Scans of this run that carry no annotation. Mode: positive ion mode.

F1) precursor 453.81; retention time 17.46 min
231.847	54
332.273	30
355.653	51
369.399	42
384.879	43
421.099	100
426.347	55
435.377	58
436.092	32
438.350	33

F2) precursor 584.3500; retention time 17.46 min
223.239	9
273.976	8
344.118	100
345.174	2
414.464	2
426.219	12
432.192	5
448.211	3
454.204	32
471.188	3

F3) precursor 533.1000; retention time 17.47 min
194.972	4
231.856	10
267.227	3
377.194	3
377.941	25
473.985	3
474.866	13
496.510	16
497.172	100
515.291	4

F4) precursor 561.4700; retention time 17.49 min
244.083	52
368.932	27
428.908	29
489.459	28
515.229	50
518.233	44
542.862	100
543.747	86
544.838	57
551.520	64

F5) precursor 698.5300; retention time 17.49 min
423.163	3
644.241	5
661.526	7
662.235	54
679.617	19
680.356	100

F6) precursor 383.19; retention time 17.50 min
116.094	12
134.880	4
152.155	5
153.086	5
166.061	18
171.126	5
284.077	9
285.304	55
286.186	100
365.164	7

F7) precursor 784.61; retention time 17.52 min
435.165	11
436.325	27
437.188	43
438.002	16
648.235	14
724.076	7
730.237	11
748.140	81
765.462	34
766.366	100

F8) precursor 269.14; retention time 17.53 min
140.862	7
159.154	7
160.210	10
201.201	26
213.121	13
217.109	15
219.151	14
233.203	24
249.130	7
251.089	100

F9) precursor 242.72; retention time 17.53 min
163.191	24
165.011	71
182.991	26
185.226	36
197.111	42
199.221	70
201.220	33
214.272	27
225.178	100
228.136	70

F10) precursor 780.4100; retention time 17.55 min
338.096	11
369.158	33
434.955	100
529.902	11
550.120	33
582.175	25
592.247	12
611.682	16
742.986	16
761.117	12

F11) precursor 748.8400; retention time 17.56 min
608.267	3
608.893	19
668.187	17
668.817	100

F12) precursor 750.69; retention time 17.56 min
481.073	2
540.951	2
608.906	24
609.951	7
668.247	20
668.933	100
669.897	57
670.976	5

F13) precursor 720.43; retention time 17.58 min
433.142	8
506.217	14
520.198	14
555.210	26
632.776	8
633.395	30
671.288	25
672.323	10
675.743	16
676.411	100

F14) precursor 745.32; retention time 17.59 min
487.219	81
519.231	70
607.037	41
666.687	100
676.901	42
682.590	42
684.266	40
713.297	42
726.166	84
727.107	72

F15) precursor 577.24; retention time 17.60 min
203.966	11
334.005	9
350.934	100
373.839	15
421.369	7
449.417	6
491.811	7
532.879	10
545.017	6
558.900	9

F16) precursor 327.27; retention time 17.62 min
151.988	11
153.083	18
171.085	7
215.052	6
228.138	23
229.116	28
232.975	100
233.923	3
251.003	27
309.065	12

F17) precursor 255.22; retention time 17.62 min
94.988	22
109.069	15
121.036	14
135.163	12
149.156	53
181.212	7
198.823	7
205.169	100
227.106	16
237.243	9

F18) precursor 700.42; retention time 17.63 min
645.068	2
662.625	8
663.296	36
664.401	13
680.543	12
681.240	100
682.221	25

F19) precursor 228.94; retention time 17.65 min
88.075	17
104.940	37
151.076	100
170.138	6
173.137	19
188.153	15
198.861	7
201.088	5
211.211	10
214.114	27

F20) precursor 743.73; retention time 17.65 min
443.086	15
528.667	18
660.994	15
670.622	34
697.434	15
706.047	15
707.024	100
715.510	16
724.940	45
725.951	18

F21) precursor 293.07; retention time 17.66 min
169.982	11
177.222	100
196.914	8
205.061	17
220.171	14
223.027	9
233.069	9
256.992	13
261.757	8
275.230	53

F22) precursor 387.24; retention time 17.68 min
135.005	6
141.115	2
151.023	25
169.006	17
231.991	32
264.973	2
265.968	14
290.068	100

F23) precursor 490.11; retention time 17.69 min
173.904	28
219.159	36
407.385	68
428.979	42
446.035	100
453.145	29
462.441	61
472.370	59
474.433	94
475.122	34

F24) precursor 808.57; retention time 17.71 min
600.042	5
607.907	3
667.016	4
667.964	16
727.102	20
727.924	100

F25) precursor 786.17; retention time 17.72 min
413.878	15
558.718	100
559.424	22
623.389	14
741.021	16
749.671	13
753.042	73
753.672	19
767.062	39
768.086	25

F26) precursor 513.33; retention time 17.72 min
185.010	34
203.151	100
259.035	88
259.933	5
351.021	17
375.446	8
381.758	8
413.014	10
443.737	45
457.283	8

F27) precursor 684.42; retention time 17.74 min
630.278	3
647.416	4
648.206	30
665.315	16
666.175	100

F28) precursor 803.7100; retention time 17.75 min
544.543	4
623.020	4
642.250	4
764.492	9
765.182	46
766.207	55
767.090	100
767.934	15
768.593	5
785.349	10

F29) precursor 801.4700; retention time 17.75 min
583.130	3
688.425	2
741.639	3
746.831	4
764.454	19
765.201	100
766.377	16
771.576	3
783.422	7
784.126	5

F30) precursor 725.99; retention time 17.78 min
484.394	55
583.303	62
588.963	63
604.812	45
608.045	41
633.188	37
689.109	40
690.245	43
694.020	48
707.021	100

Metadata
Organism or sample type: Hyalidium penicilliforme
Acquired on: LTQ Advantage Max spectrometer
This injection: method: LTQ Advantage Max
Dataset: Cyanobacteria, Hyalidium penicilliforme
MassIVE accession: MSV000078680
